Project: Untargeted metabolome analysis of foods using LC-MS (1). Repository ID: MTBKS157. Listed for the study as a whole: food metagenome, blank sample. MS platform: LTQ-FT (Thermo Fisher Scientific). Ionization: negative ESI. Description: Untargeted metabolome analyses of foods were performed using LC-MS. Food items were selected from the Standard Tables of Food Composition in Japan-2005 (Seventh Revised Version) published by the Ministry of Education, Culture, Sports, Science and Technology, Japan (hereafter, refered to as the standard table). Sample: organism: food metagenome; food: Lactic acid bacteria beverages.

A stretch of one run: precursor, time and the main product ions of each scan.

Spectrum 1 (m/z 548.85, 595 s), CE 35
434.88(100), 435.85(30), 420.00(24), 304.95(22), 421.03(22),
436.86(20), 290.00(6), 291.02(5), 305.97(5), 418.95(4),
174.98(3)

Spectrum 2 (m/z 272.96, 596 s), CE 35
158.90(100), 228.94(26), 114.87(5)

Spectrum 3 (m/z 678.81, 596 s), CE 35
564.84(100), 548.91(30), 434.95(20), 565.84(11), 418.95(10),
549.95(10), 305.02(7)

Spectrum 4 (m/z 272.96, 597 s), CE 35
158.88(100), 228.94(28), 114.93(5)

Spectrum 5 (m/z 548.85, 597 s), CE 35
434.85(100), 435.89(31), 420.00(25), 420.95(22), 305.02(18),
436.82(17), 291.04(5), 290.02(5), 305.98(4), 418.93(4)

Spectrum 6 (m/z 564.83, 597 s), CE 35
434.87(100), 304.93(32), 435.94(8)

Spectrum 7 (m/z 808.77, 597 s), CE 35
694.78(100), 695.74(47), 696.80(26), 564.86(25), 679.78(22),
680.83(22), 678.97(8), 565.88(7), 550.96(6), 434.86(6),
549.88(6), 566.96(4)

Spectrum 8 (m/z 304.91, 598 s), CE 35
174.91(100), 260.91(6)

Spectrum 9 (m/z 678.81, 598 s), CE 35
564.84(100), 548.86(30), 434.94(18), 418.98(10), 565.77(9),
549.98(7), 304.99(7)

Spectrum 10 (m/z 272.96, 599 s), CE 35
158.86(100), 228.97(29), 114.86(4)

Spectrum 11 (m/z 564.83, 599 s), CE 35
434.89(100), 304.95(34), 435.85(8)

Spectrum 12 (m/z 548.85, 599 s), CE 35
434.90(100), 435.89(33), 420.00(25), 420.94(22), 304.95(20),
436.93(19), 291.06(5), 290.05(5), 418.96(4), 306.05(4)

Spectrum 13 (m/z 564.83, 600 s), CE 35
434.92(100), 304.93(34)

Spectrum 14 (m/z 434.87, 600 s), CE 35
304.87(100)

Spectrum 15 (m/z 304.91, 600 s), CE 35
174.88(100), 260.96(6), 130.90(4)

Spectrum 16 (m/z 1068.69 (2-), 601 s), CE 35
954.60(100), 938.63(36), 824.77(21), 1990.52(8), 808.86(5),
694.73(4)

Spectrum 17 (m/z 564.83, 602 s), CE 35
434.88(100), 304.95(32)

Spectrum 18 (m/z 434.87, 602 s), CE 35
304.92(100)

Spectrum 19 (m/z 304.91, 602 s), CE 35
174.89(100), 260.97(6), 130.96(4)

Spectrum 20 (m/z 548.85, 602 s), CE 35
434.85(100), 418.88(35), 304.96(16), 288.98(9)

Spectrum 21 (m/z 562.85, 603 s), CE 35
434.84(100), 305.03(34)

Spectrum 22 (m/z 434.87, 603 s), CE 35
304.90(100)

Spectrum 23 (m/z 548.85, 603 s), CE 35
434.85(100), 418.87(34), 304.96(21), 289.03(9)

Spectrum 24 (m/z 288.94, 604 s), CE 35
174.89(100), 244.90(26), 159.01(9)

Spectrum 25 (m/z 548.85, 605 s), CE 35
434.87(100), 418.88(40), 304.93(20), 289.02(10)

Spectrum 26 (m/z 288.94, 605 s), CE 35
174.90(100), 244.96(27), 159.00(9)

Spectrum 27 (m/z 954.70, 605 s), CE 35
824.74(100), 694.80(19), 564.78(5), 808.85(4)

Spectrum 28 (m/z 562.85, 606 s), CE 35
434.88(100), 304.95(32), 435.95(10)

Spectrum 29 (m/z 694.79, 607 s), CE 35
564.90(100), 434.93(32), 305.03(11), 564.27(7), 548.91(3)

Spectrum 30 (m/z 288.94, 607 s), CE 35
174.85(100), 244.93(28), 158.95(9), 271.19(4)

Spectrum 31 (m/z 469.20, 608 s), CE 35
289.14(100), 253.24(77), 271.16(65), 229.10(41), 235.15(14),
192.10(7), 263.13(4)

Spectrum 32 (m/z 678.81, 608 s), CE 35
564.80(100), 548.69(44), 434.96(17), 418.90(10), 304.91(6)

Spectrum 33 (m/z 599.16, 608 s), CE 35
553.15(100), 418.36(7), 400.32(5), 580.61(4), 313.10(4),
274.38(3)

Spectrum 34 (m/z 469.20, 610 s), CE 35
289.15(100), 253.16(73), 271.23(55), 229.13(37), 235.20(12),
192.20(6)

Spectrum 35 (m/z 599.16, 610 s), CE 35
553.07(100), 418.31(6), 400.25(5), 401.07(4), 576.08(4)

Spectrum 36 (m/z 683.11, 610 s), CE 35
637.08(100), 568.62(4), 590.99(4)

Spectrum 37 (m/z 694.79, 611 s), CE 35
564.84(100), 434.90(31), 304.85(9), 548.88(9), 648.01(4),
648.99(3)

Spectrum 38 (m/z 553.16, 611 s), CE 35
507.09(100), 355.14(59), 313.12(14), 438.96(7), 534.98(6),
386.93(6), 493.12(5), 372.94(5), 447.05(4), 309.20(3)

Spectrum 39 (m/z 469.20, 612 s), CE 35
289.13(100), 253.11(70), 271.22(56), 229.15(36), 235.13(12),
192.17(5), 409.28(4)

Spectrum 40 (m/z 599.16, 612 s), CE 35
553.11(100), 580.89(7), 418.35(5), 419.31(4)

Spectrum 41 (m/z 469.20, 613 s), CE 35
289.12(100), 253.13(60), 271.16(57), 290.16(40), 229.14(34),
254.16(34), 272.16(23), 230.15(13), 235.19(8), 236.17(5),
263.09(5), 192.10(5)

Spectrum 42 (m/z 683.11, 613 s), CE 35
636.95(100), 591.03(5), 576.83(4), 568.94(3)

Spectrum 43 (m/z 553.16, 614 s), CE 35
507.15(100), 355.19(63), 313.27(11), 387.01(7), 372.85(6),
534.97(5), 309.19(5), 493.19(4), 368.99(3)

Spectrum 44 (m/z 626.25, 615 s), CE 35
446.33(100), 299.16(15), 428.26(15), 386.38(13), 317.19(13),
281.27(7), 257.21(5), 312.19(4), 197.12(3)

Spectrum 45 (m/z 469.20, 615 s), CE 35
289.18(100), 290.22(88), 253.16(60), 272.23(60), 271.13(52),
254.14(51), 229.15(36), 230.12(28), 235.29(11), 236.21(11),
410.28(6), 193.16(5), 308.28(4), 379.87(4)

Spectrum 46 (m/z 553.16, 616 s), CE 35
507.18(100), 355.09(65), 313.12(13), 373.03(9), 387.02(8),
309.34(6), 369.00(4), 326.99(4), 535.00(3), 447.38(3)

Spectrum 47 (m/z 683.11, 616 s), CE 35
637.17(100), 636.47(10), 572.87(5), 590.96(3), 577.04(3)

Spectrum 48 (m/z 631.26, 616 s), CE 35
469.23(100), 541.26(87), 451.29(70), 289.24(31), 361.24(24),
511.37(14), 433.39(12), 271.12(12), 253.08(9), 585.19(7),
307.31(7), 229.13(7), 432.45(6), 523.14(5)

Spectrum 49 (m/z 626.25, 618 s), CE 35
446.22(100), 299.23(17), 386.26(15), 317.24(15), 428.22(14),
281.22(9), 257.12(4), 312.19(4), 197.05(3), 302.35(3)

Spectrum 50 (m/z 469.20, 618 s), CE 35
289.14(100), 290.21(77), 253.13(69), 271.16(55), 254.23(54),
272.24(51), 229.14(48), 230.21(26), 236.15(13), 235.14(10),
410.34(7), 380.21(5), 192.06(4), 193.11(4)

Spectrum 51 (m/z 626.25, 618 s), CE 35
446.28(100), 447.35(20), 428.32(17), 386.27(15), 299.15(15),
317.25(15), 281.15(6), 312.30(5), 257.22(4), 429.34(4),
302.28(4), 300.17(4), 387.36(3)

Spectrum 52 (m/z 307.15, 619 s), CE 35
217.17(100), 289.15(39), 145.09(34), 247.24(29), 187.17(25),
259.16(20), 271.20(13), 100.98(6), 261.03(6), 229.21(5),
144.08(4), 177.00(4), 161.03(3)

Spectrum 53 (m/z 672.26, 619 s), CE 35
654.38(100), 625.87(68), 655.51(56), 354.32(43), 451.53(25),
491.68(25), 539.40(23), 570.45(20), 474.24(18), 469.35(17),
653.21(16), 650.40(16), 473.45(15), 557.41(14)

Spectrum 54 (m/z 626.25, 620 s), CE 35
446.26(100), 299.20(19), 386.26(17), 428.31(16), 317.18(15),
281.13(9), 312.25(5), 257.21(5), 302.23(4)

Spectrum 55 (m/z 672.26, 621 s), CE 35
654.56(100), 354.11(33), 426.21(31), 469.34(30), 451.21(22),
557.39(21), 581.50(15), 539.41(14), 355.29(12), 648.83(11),
491.42(10), 271.18(9), 526.40(9), 431.76(9)

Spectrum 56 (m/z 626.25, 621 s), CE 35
446.28(100), 447.37(19), 428.26(16), 299.14(14), 317.19(13),
386.30(11), 281.13(6), 387.29(4), 429.36(4), 302.19(4),
312.21(4), 257.18(4)

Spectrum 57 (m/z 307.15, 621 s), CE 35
217.10(100), 289.19(46), 145.09(33), 247.16(30), 187.15(30),
259.02(22), 271.13(16), 101.01(7), 229.26(7), 161.01(5),
260.89(4), 253.19(4), 176.94(3)

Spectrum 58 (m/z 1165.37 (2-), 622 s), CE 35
1954.09(100), 1053.58(93), 1982.81(86), 1914.37(76), 965.36(73),
1051.71(72), 1985.84(65), 1981.67(57), 1928.41(50), 1518.85(45),
1441.44(40), 1941.38(39), 809.91(27), 1998.48(23)

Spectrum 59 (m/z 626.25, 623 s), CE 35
446.27(100), 447.25(20), 299.12(16), 317.18(14), 428.29(13),
386.27(13), 281.18(6), 429.33(4), 312.25(4), 257.18(4),
302.28(3), 387.35(3)

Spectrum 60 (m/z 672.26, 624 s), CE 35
654.39(100), 425.37(31), 624.02(29), 655.29(28), 451.41(25),
538.91(22), 603.97(21), 354.51(20), 625.63(19), 619.08(16),
474.50(16), 426.03(15), 301.36(14), 450.44(14)

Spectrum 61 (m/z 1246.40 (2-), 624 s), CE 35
1999.50(100), 1066.40(95), 1964.46(74), 1981.25(72), 1833.56(65),
1500.35(62), 426.44(58), 1979.15(46), 1892.10(41), 1994.01(38),
1997.34(36), 1637.32(27), 1863.38(24), 867.46(24)

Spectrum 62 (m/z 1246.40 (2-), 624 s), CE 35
1994.55(100), 1995.81(44), 1998.02(6)

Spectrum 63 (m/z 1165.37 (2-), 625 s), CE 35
1932.52(100), 1005.96(86), 905.93(43), 1994.88(28), 1831.31(21),
1084.05(19), 1903.84(14), 1981.29(14), 1710.01(14), 1048.47(10),
1658.67(9), 1135.03(8), 1937.08(6), 1960.99(6)

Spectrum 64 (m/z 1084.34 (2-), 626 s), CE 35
1905.87(100), 1996.53(92), 1907.70(68), 1963.64(41), 1003.29(36),
1931.71(34), 1971.29(33), 1877.07(29), 1850.68(26), 1978.61(18),
1983.00(16), 1934.63(16)

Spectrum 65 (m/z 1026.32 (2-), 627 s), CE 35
1987.43(100), 1986.31(38), 1036.30(29), 1964.79(24), 1992.71(22),
1864.81(21), 1981.21(21), 1797.13(20), 1937.72(19), 1945.64(19),
1906.10(15), 1978.98(14), 1984.23(8), 1968.36(8)

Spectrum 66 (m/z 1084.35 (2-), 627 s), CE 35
1982.92(100), 1995.76(5)

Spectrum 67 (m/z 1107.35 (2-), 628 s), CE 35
1983.21(100), 1999.57(5)

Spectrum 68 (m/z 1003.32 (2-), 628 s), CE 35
1961.48(100), 1981.21(24), 1995.84(21), 679.26(18), 1990.98(13),
1988.16(13), 1983.58(11), 1971.87(11), 1994.54(10), 1999.62(10),
1993.34(9), 709.38(9), 1998.31(8), 1997.55(8)

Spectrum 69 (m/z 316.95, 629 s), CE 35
248.94(100), 299.19(52), 180.90(18), 185.11(14), 112.91(6),
300.32(4)

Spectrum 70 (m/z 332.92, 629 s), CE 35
248.91(100), 112.86(5), 180.86(4), 264.98(3)

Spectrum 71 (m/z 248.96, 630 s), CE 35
112.86(100), 180.83(25)

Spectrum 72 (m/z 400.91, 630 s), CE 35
316.84(100), 248.94(34), 332.62(7), 264.89(6)

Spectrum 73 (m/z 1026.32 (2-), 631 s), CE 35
1955.78(100), 1988.84(20), 1981.69(7), 1921.94(3)

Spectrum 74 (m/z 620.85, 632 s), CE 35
536.72(100), 468.82(61), 384.89(25), 452.85(24), 316.82(20),
484.70(19), 552.72(14), 400.75(11), 248.95(8), 468.21(7),
332.62(6)

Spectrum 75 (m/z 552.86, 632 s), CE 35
468.65(100), 400.81(45), 384.90(19), 316.94(18), 484.64(10),
416.80(10), 248.94(8), 332.81(5)

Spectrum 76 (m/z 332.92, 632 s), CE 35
248.94(100), 181.02(5), 112.86(5)

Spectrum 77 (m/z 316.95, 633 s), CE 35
248.92(100), 180.96(17), 299.17(13), 112.91(6)

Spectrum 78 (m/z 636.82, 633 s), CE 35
552.61(100), 484.65(56), 468.64(45), 400.75(29), 316.95(13),
500.55(9), 332.78(7), 568.57(7), 384.88(7), 416.64(7),
248.88(3)

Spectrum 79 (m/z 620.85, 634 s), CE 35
536.65(100), 468.74(75), 384.88(26), 452.74(24), 316.91(19),
484.66(16), 400.79(14), 552.73(13), 248.94(7), 332.70(5)

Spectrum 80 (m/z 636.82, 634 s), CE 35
552.57(100), 484.73(52), 468.66(43), 400.77(28), 316.92(14),
332.86(11), 384.86(10), 500.74(5), 484.04(4), 568.62(4),
416.82(4), 249.05(3)

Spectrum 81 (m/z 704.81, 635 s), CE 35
620.52(100), 552.64(69), 468.66(48), 536.61(46), 400.71(18),
484.73(16), 568.47(13), 384.87(13), 316.81(10), 452.76(8),
636.42(7), 416.63(4)

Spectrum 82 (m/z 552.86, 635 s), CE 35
468.68(100), 400.78(43), 316.89(24), 384.85(21), 484.65(9),
248.88(8), 332.72(7), 416.76(6)

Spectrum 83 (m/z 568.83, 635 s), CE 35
484.60(100), 416.63(31), 400.72(29), 332.83(18), 248.96(7),
316.83(7), 500.61(5)

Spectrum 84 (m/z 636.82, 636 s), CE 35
552.59(100), 484.70(54), 468.63(31), 400.75(23), 316.92(11),
332.88(10), 384.71(6), 568.51(4), 416.67(4)

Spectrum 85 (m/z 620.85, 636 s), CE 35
536.64(100), 468.69(74), 452.79(28), 384.94(23), 484.76(19),
316.82(19), 552.62(16), 400.77(13), 332.72(6), 248.95(6),
384.32(4)

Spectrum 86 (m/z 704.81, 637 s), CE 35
620.55(100), 552.56(67), 536.66(41), 468.72(40), 400.76(16),
484.73(14), 384.85(13), 568.46(11), 636.59(10), 316.85(10),
452.79(7), 248.93(6), 416.60(4)

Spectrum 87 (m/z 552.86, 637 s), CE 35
468.71(100), 400.70(49), 316.88(23), 384.94(18), 484.61(8),
248.91(7), 416.67(7), 332.96(6)

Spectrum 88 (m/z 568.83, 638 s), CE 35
484.63(100), 416.70(33), 400.91(24), 332.81(14), 316.90(8),
400.31(6), 248.88(6), 500.60(5), 432.76(3)

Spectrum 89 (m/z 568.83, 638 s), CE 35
484.76(100), 416.73(35), 400.70(35), 332.74(19), 484.10(10),
316.89(8), 248.95(8), 500.72(5)

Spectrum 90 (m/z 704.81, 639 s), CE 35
620.67(100), 552.67(64), 468.72(39), 536.80(31), 400.82(20),
620.02(13), 384.74(12), 568.43(9), 452.89(7), 636.47(7),
316.80(7), 484.88(7), 536.17(5), 248.95(4)

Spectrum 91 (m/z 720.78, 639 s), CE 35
636.54(100), 552.64(69), 568.70(49), 484.58(38), 468.72(17),
400.71(14), 416.62(9), 635.92(9), 500.64(7), 584.57(7),
652.36(7), 316.80(6), 568.05(6), 332.79(6)
